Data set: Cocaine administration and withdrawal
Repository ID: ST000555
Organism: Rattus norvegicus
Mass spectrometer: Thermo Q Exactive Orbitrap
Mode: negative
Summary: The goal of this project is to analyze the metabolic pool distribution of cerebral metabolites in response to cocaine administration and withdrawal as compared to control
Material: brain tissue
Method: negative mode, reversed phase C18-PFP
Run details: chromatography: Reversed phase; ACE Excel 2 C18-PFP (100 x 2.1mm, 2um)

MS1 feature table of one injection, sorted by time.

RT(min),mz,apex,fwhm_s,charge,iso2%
0.77,144.1,1.5e4,3,-,-
0.77,474.0,1.3e4,3,-,-
0.77,419.9,1.1e4,2,-,-
0.78,278.2,1.7e4,4,-,-
0.78,648.0,1.1e4,3,1,26
0.78,251.1,9.7e3,3,-,-
0.78,165.1,6.3e3,3,-,-
0.78,408.0,3.1e4,3,-,-
0.78,299.1,2.3e4,3,1,-
0.78,531.9,1.0e4,3,-,-
0.78,351.1,8.0e3,3,-,-
0.78,421.1,5.5e3,4,-,-
0.79,335.0,1.7e4,5,-,-
0.79,756.7,1.4e4,3,1,-
0.79,443.0,8.6e3,5,-,-
0.79,691.1,7.0e3,4,1,-
0.79,659.2,5.9e3,5,-,-
0.80,425.0,3.1e4,2,1,-
0.80,601.2,2.2e4,5,1,-
0.80,485.0,1.9e4,2,-,-
0.80,216.1,9.8e3,3,-,-
0.80,239.2,8.4e3,5,1,-
0.81,383.2,3.9e4,2,1,6
0.81,335.2,3.2e4,3,-,-
0.81,839.2,1.9e4,2,1,-
0.81,760.2,1.7e4,2,1,-
0.81,886.0,1.7e4,2,-,-
0.81,181.1,1.2e4,2,-,-
0.81,844.9,1.2e4,2,1,-
0.81,424.2,1.0e4,3,-,-
0.81,372.1,7.5e3,5,-,-
0.81,718.6,6.5e3,2,-,-
0.81,405.2,6.3e3,4,-,-
0.81,445.2,6.1e3,2,-,-
0.81,714.2,5.9e3,2,-,-
0.81,892.9,2.5e4,2,1,-
0.81,288.2,6.7e3,4,-,-
0.81,321.2,5.8e3,3,-,-
0.82,294.2,8.6e3,2,-,-
0.82,292.2,8.2e3,2,-,-
0.83,197.1,2.0e4,2,-,-
0.83,770.2,1.0e4,3,1,12
0.84,206.0,1.4e4,2,-,-
0.84,215.1,1.3e4,2,-,-
0.84,236.1,1.1e4,4,-,-
0.84,354.2,8.8e3,2,-,-
0.84,647.0,8.5e3,2,-,-
0.84,359.1,2.4e4,2,1,6
0.84,763.2,2.3e4,7,-,-
0.84,932.2,1.4e4,2,1,17
0.84,710.7,1.1e4,3,1,-
0.85,605.0,1.1e4,2,-,-
0.85,587.2,8.8e3,2,-,-
0.85,276.1,6.1e3,3,-,-
0.85,820.1,6.0e3,2,1,-
0.85,545.3,5.6e3,3,-,-
0.85,703.1,5.6e3,4,-,-
0.86,874.0,1.0e4,2,1,18
0.87,386.9,3.7e4,2,1,-
0.87,262.0,1.4e4,2,-,-
0.87,455.9,1.3e4,2,-,-
0.87,208.1,1.2e4,5,1,16
0.87,325.1,7.3e3,4,-,-
0.87,533.9,6.8e3,2,-,-
0.87,172.1,9.3e3,2,-,-
0.87,178.2,8.3e3,2,-,-
0.87,228.2,8.0e3,2,-,-
0.88,287.2,6.9e3,2,-,-
0.88,237.1,6.6e3,5,-,-
0.89,318.1,8.7e3,2,-,-
0.89,280.1,5.5e3,2,-,-
0.90,260.1,8.1e3,2,-,-
0.90,647.0,6.2e3,3,1,-
0.90,461.2,6.1e3,3,-,-
0.91,540.1,3.4e4,2,1,8
0.91,764.2,5.7e3,8,-,-
0.91,199.1,1.6e4,3,-,-
0.91,333.1,1.4e4,2,1,-
0.91,346.2,1.2e4,2,-,-
0.91,297.2,1.1e4,2,1,-
0.91,482.3,9.9e3,3,1,-
0.91,222.1,7.0e3,2,-,-
0.92,612.2,1.9e4,2,1,16
0.92,228.1,1.1e4,2,-,-
0.92,229.1,8.6e3,2,-,-
0.93,265.1,2.7e4,2,1,11
0.93,461.9,1.3e4,2,1,-
0.93,294.1,1.1e4,2,-,-
0.93,352.1,8.4e3,2,-,-
0.93,200.1,6.8e3,4,-,-
0.94,263.0,2.4e4,2,-,-
0.94,357.1,1.4e4,2,-,-
0.94,867.1,1.3e4,2,1,10
0.94,275.1,7.4e3,3,-,-
0.94,398.1,7.3e3,2,1,25
0.94,949.2,7.1e3,2,1,18
0.95,195.2,8.2e3,2,-,-
0.95,123.1,3.4e4,2,1,12
0.95,305.0,2.1e4,2,1,-
0.95,167.0,1.9e4,2,-,-
0.95,187.1,1.6e4,3,-,-
0.95,501.9,9.0e3,2,-,-
0.96,372.2,2.6e4,2,1,-
0.96,995.0,9.2e3,2,-,-
0.97,245.1,2.0e4,2,1,-
0.97,872.9,1.2e4,3,-,-
0.98,243.1,2.7e4,2,1,-
0.98,413.1,1.4e4,5,-,-
0.99,342.1,8.9e3,3,1,-
0.99,441.2,5.9e3,5,-,-
0.99,303.1,3.5e4,2,-,-
0.99,147.0,3.2e4,3,-,-
0.99,111.0,2.3e4,3,-,-
0.99,163.0,1.1e4,3,-,-
0.99,485.1,5.9e3,2,1,-
1.00,249.1,1.3e4,2,1,-
1.01,925.2,2.2e4,11,1,17
1.01,767.0,1.1e4,4,1,-
1.02,349.2,2.1e4,3,1,-
1.02,501.1,8.2e3,2,1,30
1.02,230.1,1.2e4,2,-,-
1.02,300.0,1.1e4,3,-,-
1.02,262.1,9.3e3,2,1,-
1.02,330.3,7.3e3,4,-,-
1.03,631.1,2.4e4,2,1,26
1.03,978.3,2.1e4,3,-,-
1.03,397.1,2.0e4,2,1,12
1.03,337.1,9.1e3,2,1,17
1.03,154.1,8.0e3,3,-,-
1.04,253.1,2.1e4,3,-,-
1.04,121.0,1.7e4,4,-,-
1.04,245.0,1.1e4,2,1,-
1.04,447.2,1.0e4,2,1,13
1.04,271.1,7.1e3,3,-,-
1.05,533.1,2.4e4,2,1,8
1.05,145.0,1.4e4,2,-,-
1.05,976.0,1.3e4,3,1,-
1.05,157.1,1.3e4,6,-,-
1.05,217.0,1.1e4,3,1,-
1.05,242.1,2.4e4,2,-,-
1.05,530.1,7.8e3,3,1,-
1.07,165.0,2.3e4,12,-,-
1.07,254.1,1.7e4,2,-,-
1.09,849.0,6.2e3,4,1,-
1.09,269.1,1.6e4,2,1,-
1.11,299.1,3.7e4,3,-,-
1.11,309.2,1.5e4,2,1,9
1.12,168.0,1.3e4,2,-,-
1.12,286.1,1.3e4,2,1,-
1.12,322.2,8.9e3,2,1,-
1.12,346.1,7.2e3,2,1,-
1.13,355.1,2.5e4,3,1,-
1.13,577.3,1.3e4,3,1,-
1.13,632.1,1.1e4,2,1,9
1.13,276.1,1.7e4,4,1,-
1.13,300.2,7.6e3,4,1,-
1.15,233.0,1.7e4,2,1,-
1.16,324.1,5.8e3,2,-,-
1.17,494.2,3.8e4,3,-,-
1.17,929.1,7.3e3,2,1,20
1.17,361.2,6.2e3,2,1,-
1.17,359.1,1.4e4,4,-,-
1.17,405.2,5.9e3,2,-,-
1.18,216.1,8.8e3,4,-,-
1.19,413.2,1.5e4,2,-,-
1.19,306.1,1.2e4,2,1,-
1.19,316.0,9.5e3,2,-,-
1.19,244.1,7.1e3,2,-,-
1.19,167.1,5.9e3,5,-,-
1.20,358.1,2.9e4,2,-,-
1.20,235.0,1.0e4,4,-,-
1.20,219.1,7.2e3,2,-,-
1.21,368.3,1.2e4,2,1,13
1.21,192.1,7.8e3,5,-,-
1.22,191.1,1.9e4,4,-,-
1.22,446.3,1.2e4,3,-,-
1.22,277.1,6.3e3,6,-,-
1.24,329.2,1.4e4,5,-,-
1.24,469.2,9.1e3,3,1,12
1.24,205.1,7.9e3,5,-,-
1.24,485.2,6.5e3,4,1,-
1.25,466.0,2.8e4,3,1,4
1.25,236.1,1.9e4,4,1,7
1.25,162.1,1.0e4,3,-,-
1.25,321.1,5.7e3,4,-,-
1.28,243.1,1.5e4,4,-,-
1.28,230.2,9.3e3,3,-,-
1.28,461.3,9.1e3,3,1,-
1.30,575.3,3.2e4,4,1,4
1.30,342.2,1.8e4,2,1,-
1.30,275.2,6.8e3,2,-,-
1.30,215.1,6.6e3,2,-,-
1.30,233.1,6.1e3,2,-,-
1.31,398.2,2.5e4,2,-,-
1.31,137.0,9.0e3,2,-,-
1.31,504.2,5.7e3,3,-,-
1.32,273.2,1.7e4,2,1,-
1.33,656.3,2.9e4,2,1,-
1.33,370.1,2.2e4,2,-,-
1.33,192.1,5.8e3,2,-,-
1.33,379.2,6.8e3,4,-,-
1.34,883.8,1.3e4,2,1,-
1.34,739.0,7.2e3,2,-,-
1.34,760.2,7.0e3,2,-,-
1.34,623.1,5.6e3,2,-,-
1.35,224.1,2.4e4,2,-,-
1.35,841.3,2.1e4,2,1,-
1.35,503.1,1.2e4,2,-,-
1.35,148.1,1.1e4,2,-,-
1.35,188.1,9.6e3,3,-,-
1.35,581.2,6.4e3,3,1,-
1.36,401.2,3.6e4,2,1,7
1.36,399.2,1.7e4,2,1,-
1.36,116.0,7.8e3,2,-,-
1.37,274.2,3.2e4,2,1,-
1.37,901.5,1.7e4,2,1,-
1.37,358.1,1.5e4,2,-,-
1.37,922.3,1.5e4,4,1,-
1.37,661.9,1.3e4,2,1,-
1.37,215.1,8.2e3,2,-,-
1.37,272.2,7.2e3,4,-,-
1.37,359.2,6.9e3,4,-,-
1.37,352.2,1.2e4,2,1,-
1.37,433.3,1.1e4,3,-,-
1.37,339.2,5.8e3,2,-,-
1.38,194.1,3.5e4,2,1,-
1.38,481.0,1.6e4,2,-,-
1.38,469.1,8.1e3,3,-,-
1.38,237.1,7.0e3,2,-,-
1.38,472.3,6.1e3,3,-,-
1.39,288.9,3.4e4,2,1,9
1.39,178.2,1.1e4,2,-,-
1.39,269.1,7.5e3,2,-,-
1.39,341.1,6.9e3,2,-,-
1.39,268.2,6.5e3,3,-,-
1.39,434.2,6.3e3,2,-,-
1.39,306.1,5.7e3,2,-,-
1.39,374.2,3.7e4,2,1,22
1.39,155.0,1.6e4,2,-,-
1.39,473.1,7.6e3,2,1,-
1.39,384.2,7.1e3,3,-,-
1.40,386.2,2.4e4,2,1,-
1.40,423.0,1.6e4,2,1,-
1.40,179.1,1.5e4,2,1,18
1.40,344.1,8.6e3,3,-,-
1.40,176.0,7.5e3,2,-,-
1.40,173.1,6.3e3,3,-,-
1.40,370.3,6.1e3,2,-,-
1.40,409.1,5.9e3,2,-,-
1.40,521.3,5.9e3,3,-,-
1.40,174.1,5.8e3,2,-,-
1.40,343.1,5.6e3,3,-,-
1.40,870.0,5.6e3,2,-,-
1.41,329.1,3.3e4,2,1,10
1.41,404.2,1.3e4,1,-,-
1.41,554.1,1.2e4,1,1,23
1.41,417.1,6.5e3,1,-,-
1.41,298.1,5.8e3,3,-,-
1.41,381.2,2.2e4,2,1,-
1.41,342.1,1.3e4,2,-,-
1.41,461.3,1.1e4,3,-,-
1.41,563.0,7.2e3,2,1,-
1.41,723.0,6.0e3,2,-,-
1.42,436.4,1.9e4,3,-,-
1.42,310.2,1.7e4,3,1,-
1.42,116.1,1.3e4,2,-,-
1.42,146.1,8.3e3,2,-,-
1.42,88.1,6.6e3,2,-,-
1.42,528.8,6.0e3,2,-,-
1.43,380.1,1.9e4,3,-,-
1.43,231.1,7.4e3,2,-,-
1.43,303.1,6.3e3,4,1,-
1.44,476.1,2.6e4,1,1,10
1.44,374.2,1.9e4,2,1,-
1.44,302.1,1.8e4,2,-,-
1.44,435.2,1.1e4,2,-,-
1.44,501.2,3.8e4,2,1,5
1.44,290.1,1.9e4,2,1,-
1.44,160.1,1.7e4,2,-,-
1.44,422.2,1.2e4,2,-,-
1.44,490.0,8.4e3,4,1,21
1.45,400.2,1.4e4,3,1,16
1.45,454.2,8.6e3,3,1,-
1.45,808.5,8.1e3,4,-,-
1.45,317.1,7.7e3,2,-,-
1.45,201.1,7.0e3,3,-,-
1.45,373.2,6.3e3,2,-,-
1.46,494.9,2.1e4,1,1,24
1.46,453.3,1.7e4,2,-,-
1.46,224.2,1.5e4,2,-,-
1.46,484.0,1.4e4,1,-,-
1.46,272.2,8.2e3,2,-,-
1.46,355.2,7.5e3,2,-,-
1.46,482.1,6.5e3,3,-,-
1.46,483.3,6.4e3,2,-,-
1.46,494.3,6.2e3,1,-,-
1.46,473.0,5.8e3,2,1,-
1.47,236.1,3.1e4,2,1,16
1.47,506.3,1.1e4,1,1,-
1.47,394.1,7.9e3,1,-,-
1.47,167.0,2.7e4,3,1,-
1.47,709.1,7.3e3,2,-,-
1.47,197.1,6.9e3,33,-,-
1.47,440.2,6.7e3,3,-,-
1.47,345.1,6.5e3,3,-,-
1.47,391.1,5.9e3,2,-,-
1.48,221.1,3.2e4,2,-,-
1.48,350.1,1.5e4,5,1,21
1.48,541.0,8.7e3,3,1,-
1.48,465.2,6.2e3,2,-,-
1.49,324.1,2.2e4,2,1,-
1.49,219.1,1.2e4,2,-,-
1.49,289.1,9.4e3,2,-,-
1.49,354.2,9.3e3,2,-,-
1.49,141.1,8.2e3,2,-,-
1.49,650.1,7.6e3,4,1,21
1.49,629.0,6.5e3,4,1,-
1.50,216.0,2.8e4,2,-,-
1.50,206.0,2.1e4,2,-,-
1.50,622.1,1.3e4,3,1,-
1.50,419.2,1.1e4,2,-,-
1.50,689.1,1.1e4,2,1,23
1.50,320.2,6.5e3,2,-,-
1.50,475.2,6.1e3,2,-,-
1.51,259.2,2.3e4,2,1,-
1.51,302.1,1.7e4,2,-,-
1.51,229.2,1.5e4,2,-,-
1.51,460.2,1.5e4,2,-,-
1.51,688.3,1.4e4,2,-,-
1.51,574.2,7.6e3,2,-,-
1.51,700.1,6.9e3,2,-,-
1.51,257.1,3.3e4,2,1,-
1.51,274.1,3.0e4,1,-,-
1.51,476.2,2.8e4,2,1,-
1.51,680.0,2.1e4,2,-,-
1.51,305.2,9.8e3,1,1,-
1.51,573.2,6.8e3,2,-,-
1.51,389.1,6.8e3,2,-,-
1.51,385.2,6.2e3,2,-,-
1.51,311.1,5.7e3,1,-,-
1.52,736.0,2.2e4,1,1,11
1.52,503.1,1.3e4,2,1,-
1.52,451.1,1.1e4,3,-,-
1.52,279.0,8.1e3,3,-,-
1.52,627.0,7.6e3,4,-,-
1.52,452.1,7.4e3,6,-,-
1.52,833.2,7.1e3,2,-,-
1.52,813.1,6.2e3,1,-,-
1.53,681.1,2.2e4,3,1,10
1.53,835.0,2.2e4,3,1,-
1.53,567.2,2.1e4,2,1,-
1.53,279.2,9.8e3,4,-,-
1.53,606.2,7.0e3,2,-,-
1.54,802.2,3.1e4,3,-,-
1.54,330.1,2.8e4,2,-,-
1.54,550.9,2.1e4,2,1,-
1.54,743.8,1.7e4,3,1,-
1.54,712.1,1.4e4,2,-,-
1.54,444.2,1.2e4,2,-,-
1.54,301.1,1.1e4,4,-,-
1.54,251.1,8.4e3,2,-,-
1.54,719.3,7.2e3,2,1,-
1.54,411.1,6.1e3,3,-,-
1.55,964.8,1.0e4,3,-,-
1.56,591.2,3.0e4,2,1,-
1.56,229.1,2.8e4,2,1,-
1.56,420.2,2.5e4,2,1,-
1.56,264.2,7.3e3,4,1,-
1.57,372.1,2.7e4,2,1,-
1.57,663.8,1.8e4,2,1,-
1.57,713.0,1.5e4,2,-,-
1.57,393.1,1.2e4,2,-,-
1.57,810.3,8.2e3,4,-,-
1.57,378.1,6.9e3,1,-,-
1.57,761.0,2.3e4,2,1,-
1.57,369.1,1.6e4,2,-,-
1.57,243.1,1.4e4,2,-,-
1.57,664.0,8.0e3,3,1,-
1.57,972.0,7.6e3,2,-,-
1.57,947.1,7.4e3,2,1,-
1.57,668.2,6.9e3,3,-,-
1.58,824.9,1.9e4,3,1,-
1.58,170.1,1.4e4,2,-,-
1.58,141.4,9.3e3,2,-,-
1.58,663.0,8.8e3,3,-,-
1.58,542.1,5.9e3,3,-,-
1.59,694.9,3.4e4,2,1,-
1.59,849.0,3.1e4,2,1,-
1.59,768.9,1.9e4,2,1,-
1.59,896.0,1.5e4,1,1,-
1.59,978.8,1.4e4,2,-,-
1.59,330.1,1.0e4,3,-,-
1.59,326.2,9.1e3,3,-,-
1.59,288.2,7.7e3,3,-,-
1.59,453.2,6.8e3,5,-,-
1.59,891.8,6.8e3,2,1,-
1.60,650.2,6.4e3,3,-,-
1.60,882.0,5.7e3,2,-,-
1.60,383.1,2.3e4,2,-,-
1.60,327.2,1.5e4,2,1,22
